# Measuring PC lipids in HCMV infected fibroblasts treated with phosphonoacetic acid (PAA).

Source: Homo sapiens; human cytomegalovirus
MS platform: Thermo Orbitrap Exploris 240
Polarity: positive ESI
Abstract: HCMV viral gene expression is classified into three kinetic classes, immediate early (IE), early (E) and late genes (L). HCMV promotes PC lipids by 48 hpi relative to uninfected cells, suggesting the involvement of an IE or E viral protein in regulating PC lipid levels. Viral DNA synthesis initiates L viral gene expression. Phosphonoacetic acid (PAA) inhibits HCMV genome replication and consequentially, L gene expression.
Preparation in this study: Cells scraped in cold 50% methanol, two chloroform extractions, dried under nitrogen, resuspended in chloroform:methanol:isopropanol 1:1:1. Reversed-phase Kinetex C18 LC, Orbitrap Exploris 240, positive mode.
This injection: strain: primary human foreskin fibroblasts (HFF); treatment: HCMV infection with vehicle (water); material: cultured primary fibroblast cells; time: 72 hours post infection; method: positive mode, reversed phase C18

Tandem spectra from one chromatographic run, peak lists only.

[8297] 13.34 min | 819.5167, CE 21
productMz = [156.175, 313.125, 521.308]
relInt = [100, 68, 83]

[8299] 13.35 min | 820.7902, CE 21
productMz = [88.112, 107.996, 521.317, 632.392, 736.834, 782.910, 808.587, 820.791]
relInt = [100, 8, 8, 7, 8, 7, 7, 12]

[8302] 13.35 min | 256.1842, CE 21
productMz = [88.076, 125.107, 157.079, 194.009, 256.184]
relInt = [1, 1, 1, 5, 100]

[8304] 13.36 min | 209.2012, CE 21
productMz = [149.023, 167.034, 209.201]
relInt = [4, 1, 100]

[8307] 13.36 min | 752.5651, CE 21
productMz = [88.112, 89.116, 112.140, 369.352, 370.355, 371.359, 438.713, 438.779, 752.566]
relInt = [100, 16, 4, 21, 38, 16, 3, 4, 60]

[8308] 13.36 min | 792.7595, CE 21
productMz = [132.138, 136.012, 296.044, 316.180, 760.031]
relInt = [100, 45, 41, 45, 57]

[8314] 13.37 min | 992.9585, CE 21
productMz = [130.131, 170.883, 409.847, 604.622, 992.957]
relInt = [8, 10, 10, 9, 100]

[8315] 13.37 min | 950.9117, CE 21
productMz = [203.085, 249.983, 260.313, 501.804, 512.493, 840.232, 881.997, 950.911]
relInt = [32, 6, 7, 7, 6, 7, 6, 100]

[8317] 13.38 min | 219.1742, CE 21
productMz = [54.054, 125.033, 177.091, 219.174]
relInt = [2, 2, 2, 100]

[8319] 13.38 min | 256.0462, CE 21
productMz = [88.076, 125.107, 194.009, 256.046]
relInt = [9, 8, 60, 100]

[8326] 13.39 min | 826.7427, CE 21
productMz = [131.079, 135.117, 156.044, 161.133, 324.692, 369.352, 492.170, 538.735, 826.744]
relInt = [7, 9, 6, 10, 6, 100, 7, 7, 13]

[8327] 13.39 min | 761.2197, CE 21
productMz = [93.010, 140.981, 184.073, 189.921, 238.745, 299.061, 300.017, 478.318, 650.167, 725.966, 761.219]
relInt = [7, 6, 100, 8, 8, 10, 7, 7, 7, 8, 62]

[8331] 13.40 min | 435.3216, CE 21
productMz = [74.948, 83.915, 101.010, 143.150, 244.990, 435.325]
relInt = [32, 27, 28, 32, 34, 100]

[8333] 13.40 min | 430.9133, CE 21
productMz = [57.953, 60.081, 64.977, 142.872, 158.964, 386.947, 400.494, 430.914]
relInt = [3, 7, 13, 3, 100, 3, 3, 18]

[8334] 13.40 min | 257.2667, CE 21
productMz = [65.950, 195.012, 221.848, 251.863, 257.267]
relInt = [1, 2, 1, 1, 100]

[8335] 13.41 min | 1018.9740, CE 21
productMz = [108.896, 221.114, 337.228, 362.343, 437.524, 639.129, 1018.975]
relInt = [4, 4, 4, 4, 4, 5, 100]

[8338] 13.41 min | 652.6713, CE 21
productMz = [81.093, 88.112, 125.004, 142.152, 233.297, 237.932, 245.032, 275.883, 357.857, 434.284, 565.562, 626.270, 635.392, 652.671]
relInt = [6, 100, 6, 6, 6, 6, 6, 7, 6, 7, 9, 6, 6, 33]

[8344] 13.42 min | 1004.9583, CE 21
productMz = [164.864, 398.854, 503.177, 601.034, 954.682, 1004.958]
relInt = [7, 8, 8, 7, 7, 100]

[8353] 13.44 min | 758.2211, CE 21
productMz = [149.045, 184.073, 221.084, 239.095, 281.051, 295.103, 299.061, 341.018, 355.070, 359.028, 415.036, 429.088, 503.107, 758.221]
relInt = [6, 7, 6, 7, 12, 4, 23, 7, 14, 13, 11, 11, 13, 100]

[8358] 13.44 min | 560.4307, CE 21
productMz = [64.977, 67.880, 78.937, 113.151, 136.012, 145.825, 158.964, 170.154, 229.027]
relInt = [41, 36, 27, 32, 29, 29, 100, 68, 32]

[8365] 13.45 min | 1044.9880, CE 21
productMz = [214.863, 259.990, 408.295, 729.527, 733.466, 1044.988]
relInt = [4, 3, 3, 3, 5, 100]

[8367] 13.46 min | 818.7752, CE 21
productMz = [156.139, 156.175, 221.133, 227.210, 312.998, 399.176, 614.436, 708.875, 733.554, 743.373, 762.078, 818.775]
relInt = [19, 26, 13, 15, 13, 13, 13, 16, 13, 13, 12, 100]

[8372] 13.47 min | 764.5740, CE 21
productMz = [102.128, 663.453, 764.574]
relInt = [100, 1, 36]

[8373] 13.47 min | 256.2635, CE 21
productMz = [194.009, 256.263]
relInt = [5, 100]

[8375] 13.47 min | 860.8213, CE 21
productMz = [94.237, 102.128, 107.636, 111.794, 126.526, 130.798, 137.256, 141.415, 183.195, 860.821]
relInt = [2, 100, 2, 2, 2, 2, 2, 2, 2, 8]

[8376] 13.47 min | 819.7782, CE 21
productMz = [156.175, 351.180, 371.302, 545.149, 555.793, 667.141, 732.292, 819.776]
relInt = [33, 24, 19, 20, 20, 22, 19, 100]

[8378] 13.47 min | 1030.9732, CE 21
productMz = [231.155, 271.214, 555.732, 677.008, 1030.972]
relInt = [5, 6, 5, 6, 100]

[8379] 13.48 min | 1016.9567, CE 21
productMz = [114.145, 170.795, 371.310, 555.992, 850.735, 1016.965]
relInt = [3, 4, 4, 3, 4, 100]

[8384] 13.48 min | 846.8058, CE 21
productMz = [100.874, 196.001, 245.177, 299.330, 327.812, 417.909, 483.114, 530.643, 555.338, 573.494, 777.812, 846.802]
relInt = [36, 37, 33, 37, 34, 38, 35, 37, 37, 39, 37, 100]

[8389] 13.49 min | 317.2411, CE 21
productMz = [70.952, 102.128, 154.965, 158.985]
relInt = [9, 100, 13, 9]
